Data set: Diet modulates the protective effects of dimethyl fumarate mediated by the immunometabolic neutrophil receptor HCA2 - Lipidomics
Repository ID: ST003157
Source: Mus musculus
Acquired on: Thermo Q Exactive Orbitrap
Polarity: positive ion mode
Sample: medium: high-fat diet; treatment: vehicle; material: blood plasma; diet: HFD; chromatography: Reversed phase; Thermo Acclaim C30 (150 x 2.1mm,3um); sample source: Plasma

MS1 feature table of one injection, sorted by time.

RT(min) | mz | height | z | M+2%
11.15 | 2762.0685 | 3.3e6 | 2 | -
11.15 | 1984.9675 | 2.8e6 | 1 | -
11.15 | 2377.7694 | 2.8e6 | 1 | -
11.15 | 262.0848 | 2.3e6 | - | -
11.15 | 262.1958 | 1.7e6 | - | -
11.15 | 269.8465 | 1.5e6 | - | -
11.15 | 269.9177 | 1.3e6 | - | -
11.19 | 1964.9918 | 1.1e7 | 2 | -
11.19 | 2752.5867 | 1.0e7 | 1 | -
11.19 | 1583.1846 | 8.2e6 | 2 | -
11.19 | 786.7411 | 6.6e6 | - | -
11.19 | 2368.7823 | 5.2e6 | 2 | -
11.19 | 787.4843 | 4.7e6 | - | -
11.19 | 786.0143 | 3.2e6 | - | -
11.19 | 2377.2603 | 2.8e6 | 1 | 81
11.19 | 787.1677 | 2.4e6 | - | -
11.19 | 1985.4669 | 2.2e6 | - | -
11.19 | 2389.7609 | 2.1e6 | - | -
11.19 | 269.9888 | 9.5e5 | - | -
11.19 | 270.1191 | 9.1e5 | - | -
11.21 | 2773.0694 | 4.7e6 | 1 | -
11.21 | 2775.5725 | 4.5e6 | 1 | -
11.21 | 2773.5682 | 4.5e6 | 2 | -
11.21 | 1530.1438 | 2.7e6 | - | -
11.21 | 2367.7680 | 1.9e6 | - | -
11.21 | 264.5267 | 1.8e6 | - | -
11.21 | 264.6386 | 1.6e6 | - | -
11.21 | 1560.1955 | 1.5e6 | - | -
11.21 | 264.5826 | 1.3e6 | - | -
11.21 | 264.4715 | 9.1e5 | - | -
11.27 | 1986.9689 | 7.9e6 | 2 | -
11.27 | 1190.3936 | 6.6e6 | 1 | 29
11.27 | 797.5929 | 3.2e6 | 2 | -
11.27 | 1605.1998 | 1.3e6 | - | -
11.32 | 1599.6514 | 1.2e7 | - | -
11.32 | 2372.7727 | 5.6e6 | 1 | -
11.32 | 1612.1494 | 2.3e6 | - | -
11.32 | 1574.6622 | 2.1e6 | - | -
11.32 | 1991.9502 | 1.5e6 | - | -
11.32 | 1634.1557 | 1.2e6 | - | -
11.35 | 1201.3809 | 1.3e7 | 2 | -
11.35 | 1576.1255 | 6.2e6 | 1 | 66
11.35 | 1585.6502 | 5.2e6 | 1 | -
11.35 | 1586.1595 | 4.0e6 | 1 | -
11.35 | 1628.6676 | 3.7e6 | 2 | -
11.35 | 790.5323 | 3.0e6 | 1 | -
11.35 | 684.5584 | 2.8e6 | 1 | -
11.35 | 2395.7386 | 1.9e6 | - | -
11.35 | 2020.9670 | 1.7e6 | 2 | -
11.35 | 882.6025 | 1.6e6 | - | -
11.35 | 1651.1664 | 1.4e6 | 1 | -
11.35 | 2386.7316 | 1.3e6 | - | -
11.35 | 2056.9514 | 9.8e5 | - | -
11.41 | 1662.1620 | 5.0e6 | 1 | 54
11.41 | 605.5505 | 5.0e6 | 1 | -
11.41 | 809.0851 | 3.4e6 | - | -
11.41 | 1606.6810 | 3.3e6 | 2 | -
11.41 | 637.5542 | 2.2e6 | - | -
11.41 | 1475.1050 | 2.2e6 | 1 | -
11.41 | 1468.8889 | 1.4e6 | - | -
11.41 | 1569.1698 | 1.4e6 | - | -
11.41 | 1203.8910 | 1.4e6 | - | -
11.41 | 1623.6664 | 1.4e6 | - | -
11.41 | 753.6128 | 1.2e6 | - | -
11.41 | 845.6495 | 1.1e6 | - | -
11.41 | 1593.1628 | 1.0e6 | - | -
11.41 | 1637.1658 | 1.0e6 | 1 | -
11.41 | 749.5050 | 9.7e5 | - | -
11.41 | 1270.8680 | 6.6e5 | - | -
11.45 | 1618.1742 | 6.3e6 | 1 | -
11.45 | 824.5575 | 4.1e6 | 1 | 15
11.45 | 1235.3756 | 2.9e6 | 2 | -
11.45 | 1213.3771 | 2.8e6 | 2 | -
11.45 | 827.5893 | 2.3e6 | 1 | -
11.45 | 611.5412 | 1.5e6 | 1 | -
11.45 | 1269.3659 | 1.3e6 | 2 | -
11.45 | 806.5687 | 1.3e6 | - | -
11.45 | 831.6390 | 6.7e5 | - | -
11.51 | 848.6164 | 9.2e6 | 1 | 19
11.51 | 783.5738 | 3.2e6 | - | -
11.51 | 944.5578 | 2.5e6 | - | -
11.51 | 900.5721 | 1.7e6 | 1 | -
11.51 | 893.5603 | 1.6e6 | - | -
11.51 | 866.5381 | 1.1e6 | - | -
11.51 | 780.5504 | 1.1e6 | - | -
11.51 | 1012.5441 | 1.0e6 | - | -
11.51 | 1206.8945 | 6.6e5 | - | -
11.56 | 718.5749 | 1.3e7 | 1 | -
11.56 | 818.6030 | 9.3e6 | 1 | -
11.56 | 745.6233 | 2.9e6 | 1 | -
11.56 | 740.5566 | 1.7e6 | - | -
11.56 | 870.6596 | 1.3e6 | - | -
11.61 | 748.5860 | 1.1e7 | 1 | 13
11.61 | 835.6685 | 8.0e6 | - | -
11.61 | 844.6184 | 6.7e6 | 1 | 28
11.61 | 1530.1469 | 4.2e6 | 1 | -
11.61 | 1226.3872 | 1.8e6 | 2 | -
11.61 | 758.6055 | 1.0e6 | - | -
11.61 | 807.5729 | 6.6e5 | - | -
11.65 | 1644.1922 | 1.0e7 | 1 | 105
11.65 | 1602.1420 | 4.5e6 | 1 | -
11.65 | 766.5364 | 4.1e6 | 1 | -
11.65 | 1251.3970 | 3.5e6 | 2 | -
11.65 | 874.5707 | 3.3e6 | 1 | -
11.65 | 1668.1913 | 2.4e6 | 1 | -
11.65 | 884.6140 | 2.1e6 | - | -
11.65 | 766.5730 | 1.4e6 | - | -
11.65 | 1654.2051 | 1.4e6 | 1 | -
11.65 | 1442.8730 | 1.3e6 | - | -
11.65 | 1285.8944 | 1.3e6 | 1 | -
11.65 | 1714.1903 | 1.2e6 | 1 | 90
11.65 | 1645.7001 | 1.2e6 | 1 | -
11.65 | 943.5739 | 1.0e6 | - | -
11.65 | 1233.3996 | 5.6e5 | - | -
11.69 | 752.5600 | 4.8e6 | 1 | -
11.69 | 1694.7096 | 3.7e6 | 1 | -
11.69 | 1276.4050 | 3.6e6 | 2 | -
11.69 | 796.5853 | 3.5e6 | - | -
11.69 | 1610.2220 | 3.4e6 | 1 | -
11.69 | 1632.2230 | 3.4e6 | 1 | -
11.69 | 1669.7037 | 2.8e6 | 1 | -
11.69 | 837.6848 | 2.4e6 | - | -
11.69 | 859.0990 | 2.3e6 | - | -
11.69 | 1657.7036 | 2.2e6 | 1 | -
11.69 | 2076.0056 | 2.2e6 | 1 | -
11.69 | 1762.1947 | 2.2e6 | 1 | 61
11.69 | 1558.1670 | 2.1e6 | - | -
11.69 | 1648.6737 | 2.0e6 | 1 | 41
11.69 | 2088.5101 | 1.8e6 | 2 | -
11.69 | 1239.3939 | 1.7e6 | 2 | -
11.69 | 1661.2464 | 1.4e6 | - | -
11.69 | 1310.8989 | 1.4e6 | 2 | -
11.69 | 1687.1810 | 1.3e6 | 1 | 47
11.69 | 2063.4958 | 1.2e6 | - | -
11.69 | 1624.6765 | 1.2e6 | 1 | -
11.69 | 848.1055 | 1.1e6 | - | -
11.69 | 1636.6750 | 1.1e6 | - | -
11.69 | 2062.9866 | 1.0e6 | 1 | -
11.69 | 1586.2153 | 1.0e6 | 1 | -
11.69 | 1637.1817 | 1.0e6 | - | -
11.69 | 1729.2038 | 1.0e6 | - | -
11.69 | 2056.9949 | 8.3e5 | - | -
11.69 | 895.6666 | 7.5e5 | - | -
11.76 | 1599.2140 | 5.4e6 | 1 | 28
11.76 | 1264.4018 | 3.9e6 | 2 | -
11.76 | 1682.2130 | 2.6e6 | 2 | -
11.76 | 2076.5066 | 1.7e6 | 1 | -
11.76 | 1712.1813 | 1.7e6 | - | -
11.76 | 1716.6971 | 1.3e6 | 2 | -
11.76 | 1704.7008 | 1.2e6 | 2 | -
11.76 | 836.1120 | 1.1e6 | - | -
11.76 | 1608.2141 | 1.1e6 | 1 | -
11.76 | 1242.4130 | 1.0e6 | - | -
11.76 | 1228.3990 | 1.0e6 | 2 | -
11.76 | 1679.1935 | 8.4e5 | - | -
11.76 | 1632.6890 | 7.4e5 | - | -
11.76 | 1617.1750 | 7.2e5 | - | -
11.76 | 1274.3907 | 6.8e5 | - | -
11.82 | 797.6547 | 6.0e6 | 1 | 11
11.82 | 1612.1644 | 4.7e6 | - | -
11.82 | 812.6974 | 3.1e6 | 1 | -
11.82 | 1588.1602 | 2.5e6 | 1 | 57
11.82 | 812.6806 | 2.2e6 | - | -
11.82 | 1738.1956 | 1.9e6 | 1 | -
11.82 | 1635.1505 | 1.8e6 | 1 | -
11.82 | 635.5400 | 1.6e6 | - | -
11.82 | 1298.9006 | 1.6e6 | 2 | -
11.82 | 1630.2153 | 1.5e6 | 1 | -
11.82 | 850.5708 | 1.3e6 | 1 | -
11.82 | 1286.3941 | 1.2e6 | 2 | -
11.82 | 842.6007 | 1.2e6 | - | -
11.82 | 994.5721 | 1.2e6 | 1 | -
11.82 | 847.0967 | 1.1e6 | - | -
11.88 | 926.5859 | 9.9e6 | 1 | 18
11.88 | 791.6152 | 2.5e6 | - | -
11.88 | 1558.2134 | 2.0e6 | 1 | -
11.88 | 798.5415 | 1.8e6 | - | -
11.88 | 1578.1805 | 1.5e6 | 1 | -
11.88 | 1532.2012 | 1.2e6 | 1 | -
11.88 | 1609.2022 | 7.1e5 | - | -
11.88 | 919.5778 | 6.7e5 | 1 | -
11.88 | 864.5743 | 5.0e5 | - | -
11.93 | 902.5857 | 6.8e6 | 1 | 16
11.93 | 816.5882 | 4.7e6 | 1 | -
11.93 | 613.5561 | 2.5e6 | 1 | -
11.93 | 1580.1960 | 2.1e6 | 1 | -
11.93 | 1583.2208 | 1.9e6 | 1 | -
11.93 | 1604.1974 | 1.7e6 | 1 | 80
11.93 | 970.5747 | 1.1e6 | 1 | -
11.93 | 1219.9011 | 7.5e5 | - | -
11.93 | 829.6062 | 6.6e5 | - | -
11.93 | 1208.4026 | 6.3e5 | - | -
11.93 | 893.5619 | 5.9e5 | - | -
11.93 | 1602.1681 | 5.4e5 | - | -
11.93 | 1246.4067 | 4.3e5 | - | -
11.93 | 1194.8931 | 4.3e5 | - | -
11.97 | 742.5736 | 9.3e6 | 1 | -
11.97 | 848.6522 | 2.4e6 | 1 | -
11.97 | 1554.1832 | 1.2e6 | 1 | -
11.97 | 1636.2317 | 1.1e6 | 1 | -
11.97 | 746.6776 | 1.1e6 | 1 | -
11.97 | 746.6622 | 7.5e5 | - | -
11.97 | 884.5747 | 4.8e5 | - | -
11.97 | 878.5801 | 4.1e5 | - | -
11.97 | 841.0983 | 3.2e5 | - | -
11.97 | 831.5711 | 2.8e5 | - | -
11.97 | 1213.8981 | 2.8e5 | - | -
11.97 | 1528.1582 | 2.6e5 | 1 | -
12.03 | 864.6474 | 5.7e6 | 1 | -
12.03 | 780.5520 | 1.1e6 | 1 | -
12.03 | 1468.8894 | 1.1e6 | 1 | 36
12.03 | 771.6393 | 9.8e5 | - | -
12.03 | 872.6535 | 9.8e5 | 1 | -
12.03 | 1592.1970 | 8.2e5 | - | -
12.03 | 886.6306 | 7.9e5 | 1 | -
12.03 | 1490.8723 | 6.6e5 | 1 | -
12.03 | 862.5727 | 6.3e5 | - | -
12.03 | 892.5572 | 6.2e5 | - | -
12.03 | 1514.1867 | 5.6e5 | 1 | -
12.03 | 1492.2033 | 4.7e5 | - | -
12.03 | 808.6173 | 3.7e5 | - | -
12.03 | 1000.7366 | 3.6e5 | 1 | -
12.07 | 914.5865 | 3.1e6 | 1 | 27
12.07 | 754.5748 | 1.8e6 | 1 | -
12.07 | 904.5568 | 6.0e5 | - | -
12.07 | 1038.5614 | 5.1e5 | - | -
12.07 | 824.5366 | 4.9e5 | - | -
12.07 | 827.6649 | 4.7e5 | - | -
12.07 | 931.5784 | 4.2e5 | - | -
12.07 | 709.5165 | 3.7e5 | - | -
12.13 | 861.6848 | 1.5e6 | 1 | 17
12.13 | 900.5716 | 8.2e5 | 1 | -
12.13 | 982.5732 | 6.3e5 | 1 | -
12.13 | 883.6676 | 5.6e5 | 1 | -
12.13 | 944.5572 | 4.1e5 | - | -
12.13 | 972.5460 | 3.2e5 | - | -
12.13 | 1607.1873 | 3.1e5 | - | -
12.13 | 1040.5326 | 2.4e5 | - | -
12.17 | 794.5708 | 5.8e6 | 1 | -
12.17 | 653.5513 | 1.3e6 | 1 | -
12.17 | 816.5515 | 1.0e6 | 1 | -
12.17 | 617.5149 | 5.8e5 | 1 | -
12.17 | 804.5913 | 5.0e5 | - | -
12.17 | 599.5041 | 4.1e5 | - | -
12.17 | 724.5273 | 3.6e5 | - | -
12.17 | 655.4699 | 3.2e5 | - | -
12.17 | 1425.0892 | 2.7e5 | 1 | -
12.21 | 691.5285 | 5.6e6 | 1 | 11
12.21 | 639.4968 | 4.0e6 | 1 | 10
12.21 | 702.5445 | 2.0e6 | 1 | 9
12.21 | 686.5729 | 1.8e6 | 1 | -
12.21 | 669.5464 | 1.2e6 | 1 | -
12.21 | 634.5414 | 1.1e6 | - | -
12.21 | 770.5705 | 7.6e5 | 1 | -
12.21 | 651.5362 | 4.9e5 | - | -
12.21 | 707.5026 | 4.5e5 | - | -
12.21 | 1437.1282 | 4.4e5 | 1 | 55
12.21 | 629.5515 | 4.4e5 | - | -
12.21 | 1385.0976 | 3.5e5 | 1 | 44
12.25 | 637.5563 | 3.5e6 | 1 | -
12.25 | 800.5593 | 3.0e6 | 1 | -
12.25 | 822.5414 | 1.8e6 | 1 | -
12.25 | 589.4809 | 1.2e6 | 1 | -
12.25 | 1411.1128 | 9.9e5 | 1 | 37
12.25 | 1451.1074 | 8.1e5 | 1 | 67
12.25 | 890.5277 | 7.6e5 | - | -
12.25 | 1477.1210 | 7.0e5 | 1 | -
12.25 | 804.5512 | 5.0e5 | 1 | -
12.25 | 1489.1281 | 4.1e5 | - | -
12.25 | 549.4880 | 2.8e5 | - | -
12.30 | 822.6373 | 1.1e7 | 1 | -
12.30 | 660.5573 | 8.6e6 | 1 | 10
12.30 | 643.5305 | 3.5e6 | 1 | -
12.30 | 844.6190 | 2.6e6 | 1 | 23
12.30 | 625.5199 | 2.2e6 | 1 | -
12.30 | 681.4861 | 2.0e6 | 1 | -
12.30 | 958.6904 | 1.5e6 | 1 | -
12.30 | 589.5559 | 1.0e6 | 1 | -
12.30 | 339.2892 | 6.3e5 | - | -
12.30 | 853.6075 | 5.3e5 | 1 | -
12.30 | 976.7368 | 4.4e5 | 1 | -
12.30 | 1502.1260 | 3.3e5 | - | -
12.30 | 1491.1317 | 3.3e5 | - | -
12.30 | 1565.1719 | 3.2e5 | 1 | -
12.30 | 741.5444 | 2.4e5 | - | -
12.30 | 1475.1040 | 2.3e5 | - | -
12.35 | 770.6062 | 8.1e6 | 1 | -
12.35 | 890.5862 | 3.9e6 | 1 | 15
12.35 | 1465.1231 | 3.0e6 | 1 | 45
12.35 | 1503.1359 | 1.8e6 | 1 | -
12.35 | 1461.1272 | 1.3e6 | 1 | 57
12.35 | 792.5893 | 1.3e6 | 1 | -
12.35 | 886.5909 | 1.2e6 | 1 | 21
12.35 | 890.6612 | 6.1e5 | 1 | -
12.35 | 728.5604 | 5.7e5 | 1 | -
12.35 | 1578.1856 | 5.4e5 | - | -
12.35 | 907.5754 | 4.2e5 | 1 | -
12.35 | 880.5538 | 2.8e5 | 1 | -
12.35 | 855.6712 | 2.6e5 | - | -
12.41 | 774.5419 | 5.4e6 | 1 | -
12.41 | 611.5403 | 3.6e6 | 1 | -
12.41 | 1552.1702 | 2.7e6 | 1 | 47
12.41 | 984.7063 | 2.6e6 | 1 | 19
12.41 | 1590.1840 | 2.4e6 | 1 | 42
12.41 | 838.5676 | 1.7e6 | 1 | -
12.41 | 1574.1517 | 1.4e6 | 1 | -
12.41 | 1596.1330 | 1.4e6 | 1 | 63
12.41 | 1660.2284 | 1.3e6 | 1 | 55
12.41 | 1634.1443 | 1.3e6 | 1 | 56
12.41 | 1612.1586 | 1.2e6 | 1 | 69
12.41 | 605.5507 | 1.1e6 | 1 | -
12.41 | 1548.1706 | 1.1e6 | 1 | -
12.41 | 2234.4555 | 1.0e6 | - | -
12.41 | 1638.2483 | 9.5e5 | 1 | 71
12.41 | 1622.2157 | 8.4e5 | 1 | 68
12.41 | 801.6979 | 7.8e5 | - | -
12.41 | 1618.2149 | 7.4e5 | 1 | -
12.41 | 864.5095 | 7.1e5 | 1 | -
12.41 | 1600.2325 | 7.0e5 | 1 | -
12.41 | 897.6804 | 6.9e5 | 1 | -
12.41 | 877.5916 | 6.8e5 | - | -
12.41 | 1415.1053 | 6.1e5 | 1 | -
12.41 | 1516.3795 | 5.9e5 | - | -
12.41 | 958.5733 | 5.6e5 | 1 | -
12.41 | 1279.8225 | 5.2e5 | 1 | -
12.41 | 1527.3695 | 5.0e5 | 2 | -
12.41 | 859.6630 | 4.9e5 | - | -
12.41 | 932.4990 | 4.7e5 | - | -
12.41 | 1634.2389 | 4.6e5 | 1 | -
12.41 | 392.2920 | 4.3e5 | - | -
12.41 | 1572.1559 | 3.5e5 | - | -
12.41 | 1562.1436 | 3.0e5 | - | -
12.41 | 664.4583 | 2.9e5 | - | -
12.41 | 361.2735 | 2.9e5 | - | -
12.41 | 1520.8667 | 2.6e5 | - | -
12.41 | 1000.4868 | 2.4e5 | - | -
12.41 | 1427.1024 | 2.4e5 | - | -
12.45 | 850.6288 | 1.9e6 | - | -
12.45 | 1526.8657 | 1.1e6 | 1 | 40
12.45 | 1464.8957 | 1.0e6 | 1 | 84
12.45 | 774.9298 | 9.1e5 | 2 | -
12.45 | 1698.2400 | 7.1e5 | 1 | 50
12.45 | 1656.2323 | 5.9e5 | 1 | -
12.45 | 1676.2567 | 5.8e5 | - | -
12.45 | 1194.2424 | 5.5e5 | - | -
12.45 | 1594.8587 | 4.7e5 | 1 | 53
12.45 | 1174.7356 | 4.4e5 | 2 | -
12.45 | 1538.1516 | 4.0e5 | 1 | 75
12.45 | 823.1006 | 3.7e5 | - | -
12.45 | 841.6063 | 3.7e5 | 2 | -
12.45 | 888.6463 | 3.6e5 | - | -
12.45 | 945.5924 | 3.5e5 | - | -
12.45 | 1608.2163 | 3.2e5 | - | -
12.45 | 918.5723 | 2.9e5 | - | -
12.45 | 942.6167 | 2.7e5 | - | -
12.45 | 826.5629 | 2.6e5 | - | -
12.45 | 1673.2248 | 2.6e5 | - | -
12.52 | 928.6019 | 3.5e6 | 1 | 15
12.52 | 725.1643 | 9.5e5 | - | -
12.52 | 503.1078 | 7.5e5 | - | -
12.52 | 996.5897 | 5.4e5 | 1 | -
12.52 | 872.6136 | 3.7e5 | - | -
12.52 | 563.5399 | 2.3e5 | - | -
12.57 | 766.6112 | 5.9e6 | 1 | 11
12.57 | 704.5587 | 5.2e5 | - | -
12.57 | 1026.5617 | 2.6e5 | - | -
12.61 | 870.6349 | 2.5e6 | 1 | -
12.66 | 848.6520 | 1.2e7 | 1 | 15
12.66 | 807.6345 | 6.7e6 | 1 | 13
12.66 | 934.6894 | 1.1e6 | 1 | -
12.66 | 761.9223 | 1.1e6 | 2 | -
12.66 | 804.5898 | 3.9e5 | - | -
12.71 | 863.6314 | 2.0e6 | - | -
12.71 | 1500.8511 | 1.9e6 | 1 | -
12.71 | 1438.8795 | 1.2e6 | 1 | 92
12.71 | 920.5557 | 6.2e5 | - | -
12.71 | 1253.8093 | 5.0e5 | - | -
12.76 | 610.5406 | 8.9e6 | 1 | 9
12.76 | 794.6023 | 8.7e6 | 1 | -
12.76 | 575.5033 | 8.5e6 | 1 | -
12.76 | 820.6200 | 8.2e6 | 1 | -
12.76 | 781.6205 | 7.5e6 | 1 | -
12.76 | 1377.0888 | 5.7e6 | 1 | -
12.76 | 852.5700 | 4.4e6 | 1 | 17
12.76 | 804.6263 | 2.1e6 | 1 | -
12.76 | 842.6033 | 1.5e6 | - | -
12.76 | 780.5906 | 1.2e6 | - | -
12.76 | 1524.1923 | 1.1e6 | 1 | 77
12.76 | 801.5583 | 7.3e5 | - | -
12.76 | 631.4700 | 7.2e5 | - | -
12.76 | 1156.2276 | 6.5e5 | - | -
12.76 | 884.6153 | 6.4e5 | 1 | -
12.81 | 1403.1047 | 1.2e7 | 1 | 40
12.81 | 728.5592 | 9.7e6 | 1 | 13
12.81 | 716.5957 | 2.2e6 | 1 | -
12.81 | 776.5554 | 2.0e6 | 1 | -
12.81 | 337.2731 | 1.6e6 | - | -
12.81 | 960.7063 | 1.4e6 | - | -
12.81 | 1546.1792 | 1.0e6 | 1 | 63
12.81 | 750.5399 | 9.6e5 | - | -
